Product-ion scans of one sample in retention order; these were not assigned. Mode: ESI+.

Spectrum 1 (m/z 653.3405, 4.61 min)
189.0347	36
241.0642	32
245.0889	16
262.9828	25
301.1476	18
353.1891	105
361.0920	59
383.1777	10
391.1046	103
413.2572	21
447.1646	146
447.1815	22
615.1515	39
616.1718	116
653.3325	999

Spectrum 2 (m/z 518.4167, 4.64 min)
83.0890	43
88.1185	34
100.1124	363
180.9740	49
249.0633	17
275.1820	24
360.3402	28
361.0904	21
361.1844	21
361.1985	90
396.8575	22
417.1478	137
417.1676	59
438.3804	15
473.3120	114
473.3442	118
483.3411	16
518.4202	999

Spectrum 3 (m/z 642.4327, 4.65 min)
105.0717	70
239.2363	228
367.2864	49
385.2944	672
487.3377	388
505.3496	999
625.4052	764
642.4359	972

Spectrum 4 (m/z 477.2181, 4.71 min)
193.0420	48
205.0424	77
215.1384	45
223.0478	78
223.0568	51
271.2076	266
279.1129	190
305.0325	240
335.1772	606
335.1989	42
361.0921	327
417.1538	999
477.2208	67

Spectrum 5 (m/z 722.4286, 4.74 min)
102.1281	214
509.1826	34
565.2467	25
621.3085	456
722.4260	999

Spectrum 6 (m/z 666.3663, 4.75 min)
509.1852	104
565.2446	83
621.3098	890
666.3661	999

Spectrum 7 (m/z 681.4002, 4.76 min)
223.0502	42
279.1136	48
335.1767	63
453.1219	81
509.1842	273
565.2469	243
621.3083	999

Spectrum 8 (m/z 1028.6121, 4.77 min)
509.1818	61
565.2448	76
621.3087	999
638.3348	383
1028.6124	126

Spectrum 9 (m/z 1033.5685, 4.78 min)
413.2650	366
643.2869	870
1033.5654	999

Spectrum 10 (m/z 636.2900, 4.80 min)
337.1641	268
472.0870	159
507.1506	164
509.1678	165
516.1055	55
519.4408	111
553.2482	114
589.2772	59
619.2834	999
619.3071	666
621.3115	546

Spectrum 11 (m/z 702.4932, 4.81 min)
184.0729	229
223.0608	10
266.9976	9
281.0519	25
341.0213	37
355.0721	43
371.1026	40
429.0855	38
445.1155	25
643.2961	29
644.2902	114
702.5027	999

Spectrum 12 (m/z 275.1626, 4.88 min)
69.9583	117
113.9535	872
128.9514	95
128.9592	103
131.9644	144
154.9284	104
154.9769	999
154.9876	243
155.0114	182
162.0074	80
168.9454	109
174.0039	304
174.0221	83
180.0780	84
188.8910	115
214.9534	102
215.0289	164
256.9636	537

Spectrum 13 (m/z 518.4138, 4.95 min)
83.0868	66
100.1119	583
323.2222	138
419.3006	39
419.3208	39
458.2865	27
518.4203	999

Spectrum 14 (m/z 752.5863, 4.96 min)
88.1139	8
125.0078	8
132.1378	38
171.1339	37
171.1576	12
184.0733	107
199.1712	30
227.1965	76
227.2082	22
255.2345	29
283.2590	82
628.8294	18
750.1619	10
752.5878	999

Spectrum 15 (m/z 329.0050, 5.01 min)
80.9765	42
98.9838	999
100.9928	73
174.9913	533
176.9875	333
189.0850	48
251.0043	115
251.0129	60
252.9980	310
329.0042	877

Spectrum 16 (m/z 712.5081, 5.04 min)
88.1094	19
597.4851	309
650.8362	23
652.1364	94
681.3657	48
712.5095	999

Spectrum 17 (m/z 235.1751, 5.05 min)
57.0732	44
86.0976	110
98.9765	10
101.0688	12
114.9551	6
134.0603	7
151.0564	6
151.0655	6
156.0765	7
174.0846	17
175.0304	6
179.1078	144
218.1061	24
219.1340	11
235.1716	999

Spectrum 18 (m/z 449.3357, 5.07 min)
59.0628	556
350.3407	52
449.3351	999

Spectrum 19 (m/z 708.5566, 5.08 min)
88.1135	272
171.1397	77
184.0722	11
199.1699	57
227.2004	213
255.2304	58
283.2611	35
391.3187	12
413.2718	17
526.7892	14
593.5071	44
706.1406	16
708.5648	999

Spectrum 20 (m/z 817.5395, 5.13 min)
163.1120	58
179.1091	54
219.1741	175
308.1350	21
346.1705	24
364.1900	72
452.2239	16
470.2257	113
526.2926	89
576.2755	31
582.3585	45
632.3350	107
670.3983	42
688.3940	388
744.4641	245
800.5094	78
800.5389	84
817.5447	999

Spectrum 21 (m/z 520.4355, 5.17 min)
88.1129	857
102.1266	76
281.0524	60
371.0942	101
503.3219	53
503.3458	35
520.4355	999

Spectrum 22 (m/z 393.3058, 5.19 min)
113.1358	77
121.0264	49
149.0228	903
150.0264	999
151.0289	714
167.0337	136
168.0376	100
169.0378	121
280.1676	164
281.1700	112
376.2462	58

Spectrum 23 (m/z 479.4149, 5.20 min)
88.1128	999
89.1161	247
367.2874	94

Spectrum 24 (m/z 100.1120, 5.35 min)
55.0573	999
58.0687	73
83.0875	753
100.1144	857

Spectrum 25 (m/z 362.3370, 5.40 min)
241.9922	85
327.2840	199
345.2326	23
362.3382	999

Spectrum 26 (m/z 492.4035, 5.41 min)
102.1282	999
251.0482	95
307.1098	60
363.1727	213
391.2867	55
419.2386	170
475.2957	322
492.4061	520

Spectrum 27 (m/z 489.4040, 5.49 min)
59.0634	272
295.1969	74
317.1110	26
377.1232	28
472.3347	447
489.4017	999

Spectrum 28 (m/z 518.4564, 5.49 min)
88.1123	999
100.1159	139
431.3517	192

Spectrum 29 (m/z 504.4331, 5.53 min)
100.1318	7
469.3700	102
469.4010	44
504.4355	999

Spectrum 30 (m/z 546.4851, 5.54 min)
83.0888	46
100.1132	692
429.3681	30
529.3986	41
546.4847	999

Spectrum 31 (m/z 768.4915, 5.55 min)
162.9557	13
184.0737	30
203.1800	5
310.2748	23
361.2753	109
408.2572	11
583.5086	12
585.4208	10
709.4219	125
750.5242	7
766.0527	6
768.5018	999

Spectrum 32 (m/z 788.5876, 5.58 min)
184.0733	152
601.5241	43
602.5216	96
603.5238	432
730.5344	999

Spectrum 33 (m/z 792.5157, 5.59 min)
184.0729	31
310.2723	75
339.2883	433
339.3254	18
385.2706	259
408.2471	20
601.5043	28
601.5332	21
603.5229	158
607.4896	24
607.5157	26
757.5350	41
774.5056	24
774.5521	25
775.5394	108
792.5214	999

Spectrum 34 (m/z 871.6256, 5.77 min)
88.0806	21
88.1130	155
184.0701	21
611.5104	16
720.4691	18
725.5489	13
725.5703	13
725.6213	16
756.5179	51
756.5457	21
779.6043	14
784.5836	18
786.5592	18
802.5489	23
811.4529	42
811.5016	93
868.7888	39
871.6223	999

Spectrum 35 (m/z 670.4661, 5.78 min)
105.0708	150
364.2641	45
413.3226	121
533.3774	47
547.3619	71
616.1851	92
635.3970	71
653.4394	999
653.4748	142
670.4669	584

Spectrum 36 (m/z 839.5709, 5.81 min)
184.0734	105
449.3542	61
579.5341	999
652.5298	215
653.5425	182
654.5461	905
756.5477	41
779.4897	52
779.5512	66
780.5442	62
781.5557	735
822.5469	111

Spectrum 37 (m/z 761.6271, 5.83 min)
184.0720	305
703.5740	999
744.5519	65
756.5664	75
761.6225	162

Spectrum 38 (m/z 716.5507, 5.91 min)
184.0730	185
518.4910	10
573.4849	8
575.4846	23
601.5131	134
616.1710	10
617.1879	27
698.5546	22
714.2479	9
716.5513	999

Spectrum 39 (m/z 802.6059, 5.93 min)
184.0724	201
219.1718	121
603.5388	42
744.5518	999
802.6001	371

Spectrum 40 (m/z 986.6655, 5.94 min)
627.5360	147
627.5633	32
926.4412	52
926.4752	44
926.5174	555
986.6734	999

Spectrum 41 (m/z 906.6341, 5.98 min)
627.5298	189
628.5359	337
629.5402	999
889.5715	236

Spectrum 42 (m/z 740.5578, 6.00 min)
184.0731	201
599.5027	492
740.5499	999

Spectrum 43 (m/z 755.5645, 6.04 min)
146.9816	110
184.0727	67
549.4808	43
550.4891	193
571.4737	113
572.4702	679
695.4651	97
696.4628	999

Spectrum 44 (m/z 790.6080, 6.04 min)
184.0720	169
369.3506	47
603.5312	116
604.5385	194
605.5389	999
649.5173	449
732.5498	588

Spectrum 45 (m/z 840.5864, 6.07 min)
653.5496	119
654.5548	153
655.5560	999
782.5659	60

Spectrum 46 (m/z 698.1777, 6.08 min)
521.1384	145
594.1741	141
638.1575	999
681.4816	77
698.1785	490

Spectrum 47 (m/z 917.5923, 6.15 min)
163.1118	60
184.0723	123
217.1559	149
219.1666	45
219.1825	100
564.3444	312
629.5624	422
742.4246	28
758.5565	334
759.5470	56
759.5749	297
759.6116	56
799.5024	190
799.5524	57
857.5120	99
857.5394	30
857.5694	148
917.5903	999

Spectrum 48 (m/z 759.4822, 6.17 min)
86.0974	46
124.9995	124
184.0724	999
184.8566	62
184.9617	64
185.0744	412
496.3365	40
497.3415	51
757.1516	207

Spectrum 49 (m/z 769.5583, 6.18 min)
184.0729	222
575.5013	43
597.4847	135
721.4764	167
758.5689	999
759.5758	202

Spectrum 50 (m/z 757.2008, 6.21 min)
184.0744	999

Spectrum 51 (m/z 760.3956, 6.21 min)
124.9998	60
184.0730	999
185.0760	526
186.0775	258
758.1502	125

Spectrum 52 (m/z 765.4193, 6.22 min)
579.5311	125
580.5375	999
624.5059	206

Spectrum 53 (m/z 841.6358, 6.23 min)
184.0719	108
655.5464	47
656.5611	248
758.5688	999
841.6367	66

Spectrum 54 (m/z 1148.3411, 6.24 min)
184.0726	57
721.4720	52
758.5642	702
759.5557	45
759.5779	43
780.5502	999
781.5494	138
1148.3252	359

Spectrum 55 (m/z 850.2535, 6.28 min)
223.0635	38
266.9990	40
281.0494	67
297.0838	31
341.0175	99
355.0686	332
371.1001	250
429.0860	120
445.1177	155
503.1039	52
519.1415	35
577.1263	25
651.5341	83
665.5488	133
790.5947	48
792.5927	19
815.2145	151
850.2490	999

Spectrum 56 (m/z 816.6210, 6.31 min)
184.0718	188
631.5588	100
758.5677	999

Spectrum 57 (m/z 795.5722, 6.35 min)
184.0740	190
601.5090	42
623.4933	105
623.5190	59
736.4939	61
747.5009	143
784.5826	926
785.5853	128
795.5704	999

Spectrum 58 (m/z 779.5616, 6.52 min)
184.0706	62
579.5217	132
580.5348	999
594.5634	77
625.5228	40
638.5175	282
743.5731	46
756.5214	50
764.5668	110
779.5610	599

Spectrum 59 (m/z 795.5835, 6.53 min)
184.0735	67
579.5333	709
778.5575	109
795.5925	999

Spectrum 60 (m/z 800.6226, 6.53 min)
184.0731	162
742.5733	999
800.6229	175

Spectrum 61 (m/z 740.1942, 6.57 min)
184.0760	430
599.5032	999
601.4996	119
625.5159	624
681.4828	286

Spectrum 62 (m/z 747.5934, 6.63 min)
164.0054	21
184.0721	136
185.0745	49
186.0778	20
464.2230	18
605.4987	16
606.4857	108
624.5052	26
703.4504	23
704.4685	374
747.5980	999

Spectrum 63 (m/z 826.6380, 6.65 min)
184.0730	125
725.5324	46
768.5866	999
826.6364	205

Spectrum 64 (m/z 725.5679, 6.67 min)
203.1782	55
266.2821	57
279.2675	45
361.2724	790
362.2761	999
364.2597	603
365.2635	500
484.2808	62
485.2826	104
584.5090	558
707.5142	93

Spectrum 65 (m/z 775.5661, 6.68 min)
184.0751	45
293.2978	46
385.2713	858
386.2759	999
390.2765	464
391.2794	372
509.2861	67
634.5231	453
757.5330	75
760.5804	67
768.5846	57

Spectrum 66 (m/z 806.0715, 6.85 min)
184.0733	44
502.2979	15
502.3308	105
502.3992	15
506.3547	44
506.3775	29
507.3603	37
507.3948	20
603.5330	54
604.5065	16
605.5567	22
663.9365	20
664.2540	25
665.2578	11
665.9588	62
718.5535	29
765.4768	18
806.0753	999

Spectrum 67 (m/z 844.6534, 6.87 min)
184.0725	114
786.5988	999
844.6487	246

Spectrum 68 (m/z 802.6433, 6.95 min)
184.0725	139
603.5332	63
744.5863	999

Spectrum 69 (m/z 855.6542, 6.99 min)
341.3076	73
627.5341	980
768.5490	999
797.6263	139
855.6560	608

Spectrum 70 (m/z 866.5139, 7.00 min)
343.1921	61
763.4583	441
806.4955	999
866.5162	139

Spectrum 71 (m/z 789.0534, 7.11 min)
184.0715	663
492.3555	116
493.3541	51
579.5398	65
580.5190	58
601.5247	83
604.5434	83
725.5225	81
726.5189	140
733.5038	173
734.5414	75
762.5873	48
784.5447	105
784.5794	460
785.5781	482
785.6111	137
786.5513	65
789.0617	999

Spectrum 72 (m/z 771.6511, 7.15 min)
184.0731	986
185.0759	164
629.5485	69
630.5522	999
769.1490	48

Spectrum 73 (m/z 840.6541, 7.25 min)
184.0726	65
361.2619	26
361.2780	51
362.2789	77
392.2930	64
393.2962	59
612.5424	55
655.5653	62
752.5444	55
753.5618	566
840.6462	999

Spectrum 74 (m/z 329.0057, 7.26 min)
80.9750	62
98.9860	999
174.9930	207
176.9888	275
250.9974	115
251.0091	79
252.9932	310
253.0104	60
329.0046	844

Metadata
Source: Homo sapiens
Study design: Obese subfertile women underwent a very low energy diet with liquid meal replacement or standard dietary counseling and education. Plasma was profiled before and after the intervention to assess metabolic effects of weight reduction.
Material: plasma
Study: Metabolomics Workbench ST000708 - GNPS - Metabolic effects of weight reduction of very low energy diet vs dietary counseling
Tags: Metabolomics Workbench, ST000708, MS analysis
